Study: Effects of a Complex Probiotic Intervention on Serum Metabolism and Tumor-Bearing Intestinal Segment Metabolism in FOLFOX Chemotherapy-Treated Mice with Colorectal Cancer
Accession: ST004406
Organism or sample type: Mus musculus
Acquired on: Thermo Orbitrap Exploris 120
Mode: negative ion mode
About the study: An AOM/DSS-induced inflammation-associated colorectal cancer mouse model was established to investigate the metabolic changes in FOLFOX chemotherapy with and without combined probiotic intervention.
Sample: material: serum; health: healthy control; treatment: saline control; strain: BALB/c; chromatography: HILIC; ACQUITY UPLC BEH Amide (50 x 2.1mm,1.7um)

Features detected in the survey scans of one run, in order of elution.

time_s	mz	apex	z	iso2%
30	125.035	5.1e5	-	-
30	451.377	5.0e5	-	-
30	76.970	4.1e5	-	-
30	169.849	3.3e5	-	-
30	178.050	2.7e5	-	-
30	857.671	2.5e5	-	-
30	380.096	2.4e5	-	-
30	747.562	2.1e5	-	-
31	207.050	8.3e5	-	-
31	496.271	8.2e5	-	-
31	759.563	3.8e5	1	-
31	926.606	3.5e5	-	-
31	167.851	3.3e5	-	-
31	235.972	3.1e5	-	-
31	229.180	3.1e5	-	-
31	249.112	2.8e5	-	-
31	439.341	2.1e5	-	-
31	729.559	2.0e5	-	-
32	217.002	9.3e5	-	-
32	295.154	8.0e5	-	-
32	168.102	4.9e5	-	-
32	531.298	4.1e5	-	-
32	742.535	3.5e5	-	-
32	317.097	3.5e5	-	-
32	297.169	3.0e5	-	-
32	793.578	3.0e5	-	-
32	232.060	2.5e5	-	-
32	215.164	1.1e6	-	-
32	874.592	1.1e6	-	-
32	164.034	9.2e5	-	-
32	849.620	8.8e5	-	-
32	271.100	6.0e5	-	-
32	573.450	5.6e5	-	-
32	1012.644	3.2e5	-	-
32	783.516	2.5e5	-	-
32	582.380	2.2e5	-	-
33	895.578	1.9e6	1	-
33	147.029	1.1e6	-	-
33	918.618	7.7e5	-	-
33	209.081	6.0e5	-	-
